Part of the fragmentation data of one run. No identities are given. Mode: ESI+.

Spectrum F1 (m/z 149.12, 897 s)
59.0494:30, 62.9294:50, 73.0649:56, 125.9976:100

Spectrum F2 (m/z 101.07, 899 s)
59.0607:100, 60.0448:12

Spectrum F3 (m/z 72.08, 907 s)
53.0389:1, 55.0548:30, 56.0498:3, 57.0575:16,
72.0811:100

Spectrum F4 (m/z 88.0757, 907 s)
70.0650:57, 88.0754:100

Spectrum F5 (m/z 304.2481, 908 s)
53.0024:4, 55.0544:10, 69.0701:73, 111.1165:100,
199.1686:13

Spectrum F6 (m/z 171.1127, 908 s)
55.0543:11, 72.0446:30, 72.0805:31, 84.0803:5,
89.0706:19, 100.1116:27, 108.0805:6, 111.0920:14,
125.1078:100, 171.1134:76

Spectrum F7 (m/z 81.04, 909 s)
53.9977:13, 54.0343:100, 72.9372:4, 77.0898:5

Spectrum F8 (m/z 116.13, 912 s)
58.0652:100, 59.0732:48

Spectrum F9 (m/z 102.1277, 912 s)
57.0701:1, 58.0652:16, 61.0399:3, 72.0807:4,
74.0965:19, 102.1272:100

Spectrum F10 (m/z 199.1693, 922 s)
53.0023:8, 55.0545:12, 69.0701:100, 111.1165:70,
179.1295:8

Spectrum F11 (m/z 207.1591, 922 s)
55.0547:10, 57.0703:32, 89.0596:100, 101.0965:15,
107.0699:6, 133.0859:23, 151.0977:9, 176.2052:4

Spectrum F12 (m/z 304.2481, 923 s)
53.0024:5, 55.0544:12, 69.0701:74, 111.1164:100,
199.1683:12

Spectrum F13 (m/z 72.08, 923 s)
55.0547:28, 57.0575:17, 72.0810:100

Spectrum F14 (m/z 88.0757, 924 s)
70.0650:59, 88.0754:100

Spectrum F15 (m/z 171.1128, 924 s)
55.0543:13, 72.0445:37, 72.0812:30, 84.0810:12,
89.0707:15, 100.1124:27, 108.0805:9, 111.0920:14,
125.1076:100, 171.1132:88

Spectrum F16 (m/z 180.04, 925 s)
56.9652:100, 97.9911:11, 116.0023:15

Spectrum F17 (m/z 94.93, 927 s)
53.9978:100, 54.0343:49, 67.0294:5, 68.0497:23,
94.9293:58

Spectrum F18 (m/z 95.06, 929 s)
53.9978:100, 54.0344:49, 66.0921:5, 68.0497:10,
84.9937:4, 95.0602:87

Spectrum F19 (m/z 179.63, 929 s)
56.9652:100, 70.0650:6, 84.0810:4, 97.9912:11,
105.0335:4, 116.0022:19

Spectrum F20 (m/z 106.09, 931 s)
60.0448:7, 70.0650:100, 85.0301:5, 88.0755:93

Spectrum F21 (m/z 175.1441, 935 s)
60.0811:20, 70.0651:100, 84.0812:7, 116.0712:40,
175.1453:10

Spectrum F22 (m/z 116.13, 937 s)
58.0652:100, 59.0732:49

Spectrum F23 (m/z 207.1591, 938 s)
55.0547:11, 57.0701:30, 89.0595:100, 101.0965:23,
133.0860:7, 143.0311:7, 151.0960:8

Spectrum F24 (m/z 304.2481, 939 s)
53.0027:6, 55.0547:12, 69.0700:81, 111.1163:100,
199.1683:13

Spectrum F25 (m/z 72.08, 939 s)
55.0547:27, 56.0498:1, 57.0574:16, 72.0810:100

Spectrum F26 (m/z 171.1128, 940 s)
55.0543:10, 72.0446:26, 72.0805:23, 89.0707:11,
100.1116:21, 108.0805:10, 111.0920:12, 113.1069:8,
125.1076:100, 171.1133:83

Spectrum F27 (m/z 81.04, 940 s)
53.9977:27, 54.0344:100

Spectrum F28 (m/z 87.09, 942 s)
53.0389:16, 58.0651:4, 70.0651:100, 87.0919:16

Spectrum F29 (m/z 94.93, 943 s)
53.9978:100, 54.0343:51, 68.0497:8, 94.9294:46

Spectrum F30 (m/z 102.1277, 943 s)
57.0700:1, 58.0652:15, 61.0397:3, 72.0805:4,
74.0965:18, 102.1281:100

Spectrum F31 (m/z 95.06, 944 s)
53.9977:100, 54.0342:46, 68.0497:10, 95.0601:91

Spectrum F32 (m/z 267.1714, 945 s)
74.0965:20, 98.9840:100, 116.1067:4, 116.9946:4,
175.1451:4, 199.1691:14, 212.0958:15, 267.1710:14

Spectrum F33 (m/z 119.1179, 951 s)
58.0653:58, 70.0650:4, 72.0807:19, 84.0811:16,
102.0911:100, 119.1178:22

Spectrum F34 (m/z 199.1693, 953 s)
53.0025:10, 55.0548:16, 69.0700:100, 111.1164:65,
179.1291:13

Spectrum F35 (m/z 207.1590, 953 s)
55.0543:9, 57.0701:24, 89.0597:100, 101.0965:16,
107.0699:6, 133.0860:8, 151.0978:9, 165.1152:6

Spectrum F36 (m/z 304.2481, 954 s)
53.0025:6, 55.0544:12, 69.0701:71, 111.1165:100,
199.1685:13

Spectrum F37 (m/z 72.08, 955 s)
55.0544:32, 56.0498:2, 57.0574:19, 72.0805:100

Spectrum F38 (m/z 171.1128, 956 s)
55.0543:11, 57.0574:13, 72.0445:25, 72.0807:28,
89.0708:15, 100.1125:21, 108.0816:14, 111.0920:15,
125.1076:100, 171.1133:79

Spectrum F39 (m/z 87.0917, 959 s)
53.0389:14, 58.0651:4, 70.0651:100, 87.0919:17

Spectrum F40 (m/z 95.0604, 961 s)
53.0155:5, 53.9978:100, 54.0343:51, 63.9293:5,
91.1286:7, 95.0599:70

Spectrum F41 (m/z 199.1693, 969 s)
53.0027:9, 55.0547:17, 69.0700:100, 111.1164:72

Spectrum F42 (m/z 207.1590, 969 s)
55.0543:18, 57.0703:33, 86.9941:5, 89.0597:100,
101.0955:22, 107.0699:5, 133.0859:20, 141.0401:5,
145.1223:6, 151.0959:8

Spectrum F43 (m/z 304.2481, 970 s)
53.0024:5, 55.0544:11, 69.0701:68, 111.1165:100,
199.1685:15

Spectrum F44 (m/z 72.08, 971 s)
55.0547:27, 56.0498:1, 57.0574:15, 72.0811:100

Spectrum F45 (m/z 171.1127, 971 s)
55.0543:13, 57.0574:6, 72.0445:28, 72.0811:28,
84.0810:6, 89.0708:11, 100.1117:19, 111.0920:16,
125.1077:100, 171.1134:77

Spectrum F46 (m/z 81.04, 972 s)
53.9977:15, 54.0343:100

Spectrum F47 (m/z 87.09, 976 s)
53.0389:10, 70.0650:100, 87.0918:19

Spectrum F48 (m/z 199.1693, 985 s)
53.0024:11, 55.0545:13, 69.0701:100, 83.0852:4,
111.1165:68

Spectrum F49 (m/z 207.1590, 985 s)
53.0027:4, 55.0543:10, 57.0702:31, 89.0596:100,
101.0964:16, 107.0699:4, 133.0859:21, 145.1223:5,
151.0959:7

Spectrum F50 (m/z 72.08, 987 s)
55.0548:30, 56.0498:2, 57.0574:15, 72.0811:100

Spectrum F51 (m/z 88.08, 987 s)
70.0651:100, 71.0686:4

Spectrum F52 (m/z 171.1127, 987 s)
55.0543:11, 57.0574:9, 72.0445:27, 72.0810:32,
89.0708:16, 100.1124:20, 108.0805:9, 111.0920:13,
125.1076:100, 171.1131:80

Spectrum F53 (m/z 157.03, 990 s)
56.9652:100, 70.0649:57, 113.1070:13, 116.0012:7

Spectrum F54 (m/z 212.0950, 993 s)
53.0023:2, 58.0653:15, 59.0496:3, 72.0807:10,
88.0755:4, 90.0915:8, 123.0110:11, 141.0211:2,
168.0681:4, 212.0960:100

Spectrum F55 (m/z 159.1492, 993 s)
55.0544:25, 60.0810:16, 72.0445:7, 72.0805:6,
83.0493:100, 100.0755:69, 159.1498:29

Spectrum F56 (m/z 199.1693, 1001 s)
53.0023:5, 55.0544:15, 69.0700:100, 111.1164:67

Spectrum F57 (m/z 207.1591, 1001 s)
55.0543:28, 57.0701:31, 69.9822:4, 83.0607:5,
89.0596:100, 101.0955:11, 107.0699:9, 133.0859:9,
145.9533:5, 151.0960:11

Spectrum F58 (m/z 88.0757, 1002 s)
70.0651:60, 88.0754:100

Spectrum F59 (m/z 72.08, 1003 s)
55.0548:29, 57.0574:16, 72.0810:100

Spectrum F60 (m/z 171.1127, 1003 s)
55.0547:9, 72.0445:29, 72.0810:28, 84.0810:5,
89.0707:11, 100.1115:18, 108.0805:11, 111.0920:12,
125.1076:100, 171.1134:72

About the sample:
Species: Homo sapiens
Acquired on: Q Exactive
Study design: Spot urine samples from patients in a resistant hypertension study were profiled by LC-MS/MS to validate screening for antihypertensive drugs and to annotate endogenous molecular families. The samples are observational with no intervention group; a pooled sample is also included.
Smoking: NonSmoker
Extract: chloroform/methanol/water (1:3:1)
Material: urine
Method: pHILIC, Q Exactive, positive mode MS/MS
Clinical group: resistant hypertension patients
Project: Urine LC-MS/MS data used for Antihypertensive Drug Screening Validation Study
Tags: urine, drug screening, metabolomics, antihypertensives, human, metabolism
